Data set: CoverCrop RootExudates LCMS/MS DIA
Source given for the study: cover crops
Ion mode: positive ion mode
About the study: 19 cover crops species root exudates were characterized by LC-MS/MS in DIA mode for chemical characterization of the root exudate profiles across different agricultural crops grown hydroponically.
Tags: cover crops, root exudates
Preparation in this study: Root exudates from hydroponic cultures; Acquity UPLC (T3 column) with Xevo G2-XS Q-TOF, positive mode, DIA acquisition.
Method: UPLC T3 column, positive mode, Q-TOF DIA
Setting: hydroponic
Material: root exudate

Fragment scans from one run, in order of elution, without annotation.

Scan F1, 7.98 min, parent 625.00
149.0238  6
177.1277  6
205.1229  9
207.0658  7
229.0479  5
265.1443  7
411.1999  100
412.2030  23
437.1944  6
489.3042  11
563.3771  25
564.3801  7
601.1326  18
602.1356  6

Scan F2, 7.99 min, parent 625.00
119.0860  6
149.0239  6
177.1279  6
205.1230  8
207.0661  7
265.1449  7
411.1998  100
412.2016  15
437.1944  13
489.3040  8
563.3774  19
564.3804  5
601.1323  18
602.1357  5

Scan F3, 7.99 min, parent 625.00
119.0860  13
149.0240  6
177.1276  5
205.1229  7
207.0660  7
265.1447  6
411.1996  100
412.2027  20
437.1940  34
438.1978  9
489.3034  7
563.3773  16
601.1321  19
602.1359  6

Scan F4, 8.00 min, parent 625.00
119.0860  44
149.0240  8
205.1230  9
207.0660  10
265.1447  7
409.1840  7
411.2000  99
412.2031  21
437.1942  100
438.1978  26
489.3035  10
563.3774  22
601.1323  26
602.1356  8

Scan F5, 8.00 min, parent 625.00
119.0861  56
149.0239  6
205.1229  5
207.0659  7
409.1842  11
411.1998  68
412.2030  14
437.1933  100
438.1988  28
453.1685  10
489.3034  8
563.3773  17
601.1326  18
602.1359  6

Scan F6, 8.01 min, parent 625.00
119.0861  43
120.0890  4
205.1226  3
207.0659  4
409.1840  10
411.1995  42
412.2028  9
437.1940  100
438.1978  24
439.1999  4
453.1680  7
489.3034  4
563.3773  10
601.1316  8

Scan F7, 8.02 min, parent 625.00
119.0859  31
120.0892  3
205.1227  3
265.1448  3
409.1838  11
411.1995  43
412.2029  9
437.1947  100
438.1978  20
439.1996  3
453.1686  6
489.3032  3
563.3763  8
601.1318  5

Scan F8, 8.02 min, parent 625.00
119.0859  36
177.1271  6
205.1225  7
265.1438  6
268.2060  5
409.1836  18
411.1992  89
412.2025  19
437.1937  100
438.1971  26
453.1697  8
489.3027  5
563.3765  12
601.1317  5

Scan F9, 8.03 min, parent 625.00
119.0858  17
177.1275  7
205.1227  9
265.1445  7
268.2061  4
409.1835  14
411.1997  100
411.4045  4
412.2027  23
437.1936  57
438.1972  14
453.1746  6
489.3023  4
563.3770  10

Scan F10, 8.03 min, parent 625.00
119.0860  6
177.1279  7
205.1231  9
237.1484  2
265.1450  6
314.2848  3
409.1843  6
411.1995  100
412.2042  20
413.2036  3
437.1945  17
438.1980  4
453.1841  4
563.3776  6

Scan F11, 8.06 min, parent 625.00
119.0855  4
177.1273  7
205.1226  9
236.1438  4
265.1436  7
314.2844  4
337.2344  8
411.1995  100
411.4044  4
412.2025  22
413.2053  4
437.1942  9
533.2477  12
563.3754  4

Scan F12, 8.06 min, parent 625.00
177.1270  7
205.1223  8
236.1435  6
265.1444  6
268.2640  6
314.2846  7
316.3008  5
337.2348  12
411.1993  100
412.2027  20
437.1944  11
533.2472  28
534.2510  7
563.3756  6

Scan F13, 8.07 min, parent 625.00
100.0762  6
177.1271  7
205.1230  8
265.1447  6
268.2065  6
268.2642  20
300.2855  9
314.2851  8
337.2349  10
411.1991  100
412.2029  20
437.1949  8
533.2476  34
534.2513  9

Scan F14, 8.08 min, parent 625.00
100.0762  5
177.1276  8
205.1226  9
265.1448  6
268.2639  27
269.2672  5
300.2871  7
314.2847  5
411.1993  100
411.4044  4
412.2025  22
437.1946  4
533.2478  20
534.2507  5

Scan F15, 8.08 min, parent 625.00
100.0761  3
135.0809  3
177.1277  9
205.1228  11
237.1488  3
265.1439  7
268.2640  27
269.2672  5
300.2865  6
314.2848  4
411.1992  100
412.2035  18
413.2042  4
533.2483  9

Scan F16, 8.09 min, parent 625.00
121.1012  2
135.0808  2
159.1173  2
177.1275  8
205.1231  8
237.1488  2
265.1445  6
268.2642  15
269.2677  3
300.2867  3
314.2845  2
411.1999  100
412.2039  16
533.2482  3

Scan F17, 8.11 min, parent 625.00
125.0598  7
135.0812  4
177.1268  4
191.1068  4
201.0473  5
205.1229  5
265.1444  5
314.2851  7
366.1682  26
367.1714  6
387.1587  7
409.1841  9
411.1992  100
412.2028  19

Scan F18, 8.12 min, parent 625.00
125.0600  20
135.0812  7
191.1076  7
201.0471  8
241.0857  7
279.0943  8
314.2849  12
366.1683  70
367.1716  15
387.1598  8
409.1843  16
411.1993  100
412.2032  20
529.1830  7

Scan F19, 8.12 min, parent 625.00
97.0656  8
125.0603  26
135.0811  10
201.0471  7
241.0848  9
279.0950  8
314.2843  12
366.1683  100
367.1721  23
409.1841  17
411.1996  71
412.2026  14
443.1865  8
529.1848  18

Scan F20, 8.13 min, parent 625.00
97.0652  8
125.0602  24
135.0810  12
201.0475  9
241.0841  9
279.0950  8
314.2852  14
366.1683  100
367.1716  21
409.1842  19
411.1997  57
412.2032  11
443.1869  12
529.1841  28

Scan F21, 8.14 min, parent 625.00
84.9600  10
125.0604  22
135.0811  15
201.0477  12
255.2328  12
279.0943  13
314.2848  19
366.1686  92
367.1722  20
409.1842  27
411.1997  100
412.2030  20
443.1863  16
529.1841  35

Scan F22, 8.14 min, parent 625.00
125.0604  7
135.0807  7
201.0471  7
205.1230  7
255.2324  10
279.0952  7
314.2850  12
326.2848  7
366.1680  27
409.1843  16
411.1996  100
412.2032  20
425.2520  7
529.1846  13

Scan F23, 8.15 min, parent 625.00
135.0806  4
177.1272  6
201.0481  5
205.1228  7
255.2323  6
265.1454  5
279.0946  5
314.2846  8
366.1681  8
409.1844  11
411.1999  100
412.2034  20
425.2513  4
529.1860  5

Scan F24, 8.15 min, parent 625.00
135.0810  4
177.1274  6
201.0474  4
205.1232  7
265.1448  5
279.0941  4
314.2848  7
326.2843  4
337.2342  5
409.1840  10
411.1997  100
412.2033  20
413.2075  4
459.2464  4

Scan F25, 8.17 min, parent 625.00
84.9604  4
191.1074  4
201.0476  5
236.1442  5
265.1462  4
279.0948  5
314.2850  8
326.2852  4
335.2197  5
337.2336  5
409.1844  10
411.1999  100
412.2029  20
459.2476  8

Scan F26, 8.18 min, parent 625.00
84.9603  6
135.0809  5
163.1119  5
191.1074  6
201.0471  7
236.1444  7
279.0942  7
314.2848  11
326.2845  6
335.2196  6
409.1840  9
411.1998  100
412.2036  19
459.2475  6

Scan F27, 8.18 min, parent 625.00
84.9604  7
135.0807  7
191.1074  7
201.0470  10
236.1439  8
279.0943  9
314.2845  12
316.3006  7
326.2854  8
335.2192  7
409.1848  11
411.1996  100
412.2031  20
423.2015  7

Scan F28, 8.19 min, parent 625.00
84.9600  9
135.0812  12
201.0470  10
236.1441  8
279.0941  10
314.2852  15
316.2997  9
326.2850  8
409.1840  14
411.1997  100
412.2032  20
423.2012  10
437.2152  9
487.1736  12

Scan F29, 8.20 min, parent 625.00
84.9602  11
135.0804  12
201.0468  12
279.0939  12
314.2846  18
326.2839  10
401.1725  15
409.1841  18
411.1991  100
412.2031  21
423.2000  12
437.2139  13
455.2237  10
487.1726  16

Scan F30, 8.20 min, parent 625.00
84.9597  12
135.0807  13
201.0474  14
279.0953  14
314.2853  20
326.2849  11
395.2412  11
401.1734  24
409.1846  18
411.1999  100
412.2035  20
423.1997  12
469.2775  15
487.1737  13

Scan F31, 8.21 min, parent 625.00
84.9598  11
135.0808  11
201.0474  13
279.0938  12
314.2849  19
326.2850  10
395.2414  11
401.1736  26
409.1844  13
411.2000  100
412.2031  20
423.2001  11
455.2266  12
469.2775  21

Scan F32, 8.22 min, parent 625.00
84.9600  11
91.0543  11
201.0471  14
279.0946  15
314.2846  17
326.2855  10
337.2350  10
401.1732  22
409.1840  10
411.1997  100
412.2038  20
437.1981  11
455.2263  10
469.2772  21

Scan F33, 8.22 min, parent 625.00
84.9605  10
91.0546  14
119.0861  10
135.0813  9
201.0469  10
279.0947  10
304.3005  13
314.2844  16
337.2358  9
401.1730  15
411.1992  100
412.2028  20
437.1956  21
469.2777  15

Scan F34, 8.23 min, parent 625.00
84.9600  8
91.0547  13
119.0862  12
201.0474  10
279.0945  10
304.3008  14
314.2849  14
326.2843  8
328.3003  8
401.1737  9
411.1997  100
412.2040  20
437.1951  28
469.2777  9

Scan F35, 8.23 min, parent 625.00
91.0547  12
119.0858  13
201.0469  9
271.1697  7
279.0944  10
304.3006  12
314.2850  12
328.3002  8
339.1804  16
401.1731  8
411.1993  100
412.2025  20
437.1949  35
438.1985  8

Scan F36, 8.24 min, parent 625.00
84.9601  8
91.0545  8
119.0863  12
201.0468  9
279.0933  9
314.2845  13
326.2847  7
339.1797  25
379.2095  7
401.1730  7
411.1995  100
412.2035  20
437.1949  30
438.1988  8

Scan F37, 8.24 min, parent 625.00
84.9603  8
91.0547  8
119.0858  9
201.0474  9
279.0939  11
314.2840  13
326.2852  7
328.2999  7
339.1796  36
379.2102  13
401.1729  7
411.1995  100
412.2029  20
437.1945  22

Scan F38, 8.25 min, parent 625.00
84.9601  9
119.0858  8
201.0471  10
279.0932  10
314.2843  15
326.2848  8
328.3001  7
333.2042  7
337.1060  9
339.1793  41
379.2095  19
411.1999  100
412.2029  19
437.1947  13

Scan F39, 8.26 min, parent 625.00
84.9605  10
119.0865  8
201.0468  11
279.0940  11
314.2852  17
326.2851  8
333.2050  8
335.2200  8
337.1057  14
339.1791  35
379.2100  20
386.2310  8
411.2000  100
412.2036  19

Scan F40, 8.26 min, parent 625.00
84.9604  9
91.0547  7
163.1129  8
201.0472  12
279.0945  13
314.2844  15
326.2854  8
337.1059  15
339.1790  23
379.2101  14
386.2303  10
411.1997  100
412.2027  20
525.2835  9

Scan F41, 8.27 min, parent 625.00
84.9597  8
163.1124  8
201.0471  9
279.0942  9
314.2850  12
326.2849  8
337.1060  11
339.1794  14
379.2110  7
386.2308  8
401.1743  7
411.2001  100
412.2034  20
525.2830  10

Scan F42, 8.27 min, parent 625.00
84.9599  8
163.1118  7
201.0472  10
279.0940  11
314.2838  13
326.2852  8
328.3011  10
335.2181  8
339.1783  12
401.1733  13
411.1996  100
412.2028  18
513.3036  11
525.2830  9

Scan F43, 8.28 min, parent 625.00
84.9602  12
201.0473  14
279.0943  13
314.2847  16
328.3011  13
335.2197  13
337.2354  13
339.1781  23
401.1733  23
411.2000  100
412.2032  20
439.2661  11
513.3032  24
525.2865  11

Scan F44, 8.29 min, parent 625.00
84.9602  17
201.0475  19
279.0938  19
314.2845  23
328.2999  21
333.2027  16
335.2182  18
337.2346  17
339.1783  46
401.1723  33
411.1997  100
412.2034  20
439.2661  23
513.3030  45

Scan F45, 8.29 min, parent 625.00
84.9604  26
201.0474  27
279.0943  30
314.2846  32
326.2852  24
328.3012  31
333.2041  23
335.2188  30
339.1783  80
401.1744  41
411.2007  100
439.2673  37
497.2397  31
513.3035  66

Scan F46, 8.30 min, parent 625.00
84.9600  27
201.0466  29
279.0943  33
314.2851  35
328.3008  31
333.2044  25
335.2199  28
339.1785  75
401.1736  25
411.2007  100
439.2659  27
481.2437  27
497.2385  45
513.3034  48

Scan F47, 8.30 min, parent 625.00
84.9600  23
201.0472  27
210.0872  23
279.0944  27
314.2847  30
326.2855  24
328.3013  27
335.2195  23
339.1785  53
411.2000  100
423.2354  41
481.2419  37
497.2373  48
513.3034  22

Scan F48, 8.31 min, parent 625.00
201.0475  22
210.0869  18
279.0943  23
314.2839  23
315.1577  26
326.2851  20
328.3002  20
335.2191  19
339.1782  29
411.1999  100
412.2029  19
423.2342  62
481.2422  38
497.2372  40

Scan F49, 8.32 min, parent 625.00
201.0468  22
279.0943  22
314.2850  23
315.1572  33
326.2844  20
328.3004  20
339.1785  23
411.1995  100
412.2032  19
423.2342  91
424.2394  19
481.2423  38
497.2372  40
547.2668  19

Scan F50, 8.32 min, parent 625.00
201.0475  23
225.1125  17
279.0941  22
314.2851  21
315.1574  31
317.1725  19
326.2851  21
328.3002  19
335.2192  17
411.1999  81
423.2348  100
424.2391  20
481.2408  22
497.2375  38

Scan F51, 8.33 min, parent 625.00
135.0805  26
201.0473  26
279.0945  27
281.0819  32
314.2846  25
315.1574  29
326.2842  24
328.3000  22
411.1996  76
419.1496  43
423.2342  100
424.2385  23
497.2378  47
553.1831  49

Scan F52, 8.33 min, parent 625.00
84.9599  23
135.0811  34
201.0468  29
279.0945  31
281.0817  62
314.2846  30
326.2842  24
328.3001  26
411.2000  58
419.1493  89
423.2344  69
497.2375  51
553.1826  100
554.1853  32

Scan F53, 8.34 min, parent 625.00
135.0807  32
201.0466  27
279.0938  27
281.0817  61
314.2847  24
326.2851  23
328.3001  25
411.2001  38
419.1493  89
423.2346  30
497.2379  46
553.1825  100
554.1855  31
557.3304  34

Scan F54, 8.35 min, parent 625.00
123.0811  33
135.0806  36
201.0475  40
210.0866  31
279.0939  38
281.0820  59
314.2845  34
328.3005  31
411.2018  39
419.1496  86
497.2371  65
553.1833  100
554.1860  30
557.3296  67

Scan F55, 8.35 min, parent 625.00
123.0805  36
135.0814  25
201.0472  54
236.2011  25
279.0944  50
281.0819  25
305.1104  86
311.1277  100
328.3001  24
419.1496  37
497.2379  48
553.1836  34
557.3293  56
599.2651  41

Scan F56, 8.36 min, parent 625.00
119.0861  19
123.0807  28
136.9221  18
201.0468  44
236.2015  22
248.2012  17
279.0938  45
305.1098  76
311.1273  100
314.2851  17
497.2362  19
557.3301  19
593.2476  29
599.2639  53

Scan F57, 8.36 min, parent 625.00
95.0859  17
119.0857  19
123.0810  22
136.9221  18
201.0470  44
236.2015  18
248.2017  16
279.0941  46
305.1102  70
311.1274  100
483.2935  16
497.2365  17
593.2468  30
599.2647  58

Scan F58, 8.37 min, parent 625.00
91.0547  15
119.0860  20
123.0810  17
136.9222  17
201.0472  40
236.2016  17
279.0944  38
300.2886  20
305.1102  71
311.1274  100
497.2365  18
593.2477  31
599.2645  60
600.2687  16

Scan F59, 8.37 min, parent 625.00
119.0861  17
123.0811  16
135.0813  18
136.9220  17
142.9393  16
201.0471  40
236.2017  16
248.2020  16
279.0942  43
300.2874  21
305.1098  71
311.1273  100
593.2474  31
599.2645  61

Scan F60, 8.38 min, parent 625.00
119.0862  16
135.0808  24
136.9219  17
142.9395  15
201.0471  40
223.1087  15
248.2010  16
279.0942  41
300.2893  18
305.1102  71
311.1273  100
593.2476  34
599.2643  61
600.2682  15

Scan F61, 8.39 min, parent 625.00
119.0863  16
135.0809  26
136.9219  17
201.0470  38
236.2020  16
248.2016  16
256.1703  21
279.0940  37
305.1101  73
311.1271  100
412.3219  16
525.2678  21
593.2469  31
599.2640  64

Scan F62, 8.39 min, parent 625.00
135.0812  26
136.9220  17
201.0468  40
225.1128  23
248.2013  17
256.1706  31
279.0939  40
305.1102  73
311.1271  100
412.3220  24
467.2613  28
525.2686  32
593.2471  32
599.2642  61

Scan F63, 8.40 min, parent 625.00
135.0809  24
136.9221  18
201.0467  42
225.1128  32
248.2021  17
256.1707  36
279.0941  42
305.1096  74
311.1269  100
412.3214  28
467.2617  40
525.2680  40
593.2475  33
599.2645  60

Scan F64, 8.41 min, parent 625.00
173.0599  24
201.0469  35
207.0660  30
225.1136  26
256.1707  28
279.0941  36
305.1103  74
311.1272  100
429.1899  27
467.2621  38
525.2680  27
593.2480  34
599.2650  62
619.1822  24

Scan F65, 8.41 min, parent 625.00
135.0806  22
149.0237  23
173.0598  37
201.0472  42
207.0662  40
265.1089  22
279.0944  40
305.1101  75
311.1273  100
429.1891  43
467.2619  24
593.2479  32
599.2642  60
619.1828  32

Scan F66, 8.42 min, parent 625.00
105.0343  20
135.0807  22
149.0240  27
173.0594  39
201.0470  43
207.0660  46
265.1092  25
279.0945  41
305.1103  76
311.1273  100
429.1890  53
593.2473  33
599.2650  62
619.1823  43

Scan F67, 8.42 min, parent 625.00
135.0812  22
149.0239  27
173.0603  36
201.0472  42
207.0661  46
236.2010  17
265.1091  27
279.0943  40
305.1105  76
311.1272  100
429.1897  47
593.2470  32
599.2639  57
619.1823  40

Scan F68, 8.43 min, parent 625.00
135.0810  20
136.9225  19
149.0239  25
173.0598  25
201.0469  43
207.0658  43
265.1088  23
279.0944  40
305.1102  77
311.1276  100
429.1893  33
593.2477  32
599.2644  60
619.1818  36

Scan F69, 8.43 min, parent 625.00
136.9223  17
149.0242  22
201.0474  42
207.0660  36
236.2017  17
265.1090  20
279.0946  46
305.1104  76
311.1275  100
429.1888  19
497.2373  21
593.2477  33
599.2644  59
619.1823  29

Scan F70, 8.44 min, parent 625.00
119.0862  17
136.9225  19
149.0243  19
201.0474  43
207.0663  33
248.2016  16
250.1601  18
279.0944  45
305.1106  75
311.1276  100
497.2366  24
593.2476  33
599.2649  61
619.1826  25

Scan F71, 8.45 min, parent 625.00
119.0861  16
136.9221  18
149.0236  18
201.0470  49
207.0660  28
250.1595  21
279.0941  40
305.1099  74
311.1272  100
497.2372  25
593.2474  31
599.2648  60
600.2684  16
619.1813  22

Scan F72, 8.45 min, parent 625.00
173.0596  19
201.0471  38
207.0656  25
250.1595  25
279.0941  39
305.1102  73
311.1275  100
429.1889  26
497.2364  21
511.2880  17
593.2477  31
599.2646  61
619.1812  21
621.4183  20

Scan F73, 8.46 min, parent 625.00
173.0598  31
201.0470  39
207.0661  24
250.1595  27
279.0938  38
305.1104  75
311.1272  100
429.1892  41
511.2879  38
569.2947  27
593.2470  31
599.2646  60
619.1824  20
621.4185  25

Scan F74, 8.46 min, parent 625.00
173.0595  37
201.0471  42
225.1128  25
250.1591  27
279.0938  42
305.1098  74
311.1270  100
423.1994  33
429.1888  54
511.2879  68
569.2940  35
593.2471  30
599.2638  59
621.4179  30

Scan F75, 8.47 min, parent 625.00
173.0600  35
201.0472  40
203.1071  31
225.1129  29
279.0941  44
305.1104  77
311.1271  100
423.2003  80
429.1887  55
511.2885  90
569.2951  36
593.2480  30
599.2643  61
621.4189  38

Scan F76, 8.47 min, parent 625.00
175.1130  22
201.0469  28
203.1073  40
279.0940  29
305.1104  52
311.1274  68
423.1998  100
424.2030  22
429.1891  28
511.2889  59
569.2950  19
593.2484  20
599.2651  42
621.4189  32

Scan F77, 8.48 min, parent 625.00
175.1126  19
201.0474  18
203.1072  36
276.1026  23
279.0946  18
305.1103  31
311.1272  41
423.1999  100
424.2032  20
429.1895  10
511.2888  29
593.2473  13
599.2649  24
621.4193  24

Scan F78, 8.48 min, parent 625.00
147.1175  9
175.1125  17
201.0473  15
203.1072  34
276.1027  32
279.0936  14
305.1100  28
311.1269  35
423.1994  100
424.2028  21
511.2882  14
593.2471  10
599.2645  22
621.4190  25

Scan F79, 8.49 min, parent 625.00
147.1170  8
175.1129  16
201.0475  16
203.1073  32
276.1028  39
279.0943  16
305.1103  28
311.1276  37
423.1998  100
424.2034  20
593.2474  10
599.2647  22
621.4189  30
622.4230  10

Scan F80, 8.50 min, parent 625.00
135.0808  10
175.1126  16
201.0473  19
203.1073  32
276.1028  47
279.0941  18
305.1099  33
311.1272  44
423.1993  100
424.2028  20
593.2476  13
599.2642  25
621.4185  41
622.4222  13

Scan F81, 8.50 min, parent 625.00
135.0812  18
201.0472  24
203.1071  28
276.1026  42
279.0945  21
305.1104  43
311.1274  55
389.1759  18
423.2000  100
424.2037  21
553.1847  22
599.2643  32
621.4194  65
622.4225  21

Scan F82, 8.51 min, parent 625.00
201.0468  21
203.1068  27
276.1023  24
279.0941  24
305.1101  43
311.1271  52
389.1750  24
423.1993  100
424.2023  21
429.1891  23
553.1838  29
599.2639  29
621.4187  74
622.4216  23

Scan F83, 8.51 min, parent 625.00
201.0475  14
203.1071  23
305.1103  26
311.1269  32
389.1755  14
423.1995  100
424.2030  21
429.1900  17
547.2642  14
553.1837  16
555.3137  13
599.2650  18
621.4188  52
622.4226  16

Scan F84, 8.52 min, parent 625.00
175.1130  11
201.0473  8
203.1073  21
305.1100  16
311.1273  20
423.1996  100
424.2029  21
429.1893  10
547.2641  11
555.3147  17
599.2643  11
613.3207  9
621.4194  35
622.4226  11

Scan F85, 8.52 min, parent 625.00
175.1128  9
203.1072  18
305.1099  11
311.1270  14
423.1993  100
424.2026  20
425.2103  7
547.2633  6
555.3138  20
556.3181  6
599.2635  8
613.3209  6
621.4187  27
622.4224  8

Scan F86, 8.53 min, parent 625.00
175.1128  8
203.1072  17
263.1288  5
305.1100  10
311.1273  13
423.1996  100
424.2028  22
425.2104  7
547.3453  6
555.3143  21
556.3179  6
599.2646  7
621.4190  26
622.4216  8

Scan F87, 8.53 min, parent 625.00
175.1133  8
201.0471  5
203.1073  15
305.1104  9
311.1276  13
423.1998  100
424.2034  21
425.2114  9
547.3459  8
555.3151  21
556.3183  6
599.2643  7
621.4195  28
622.4226  9

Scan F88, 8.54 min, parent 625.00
175.1128  7
201.0464  6
203.1071  13
279.0941  6
305.1101  13
311.1275  17
423.1997  100
424.2030  20
425.2120  10
547.3459  13
555.3145  19
599.2650  9
621.4189  37
622.4225  12

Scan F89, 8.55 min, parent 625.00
200.2013  41
201.0466  10
203.1065  12
279.0936  11
305.1096  21
311.1269  29
423.1988  100
424.2030  21
425.2130  14
547.3445  26
555.3139  17
599.2645  14
621.4183  64
622.4216  19

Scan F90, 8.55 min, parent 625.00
88.0760  13
102.0917  12
200.2013  100
201.2047  14
279.0938  7
305.1100  12
311.1272  18
423.1994  33
425.2139  8
429.1886  7
547.3451  20
599.2643  8
621.4185  41
622.4220  13

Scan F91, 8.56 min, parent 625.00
88.0760  17
102.0918  15
116.1075  6
200.2019  100
201.2046  18
305.1096  5
311.1269  9
423.1997  9
425.2144  4
429.1890  9
547.3457  12
599.3397  4
621.4185  21
622.4221  6
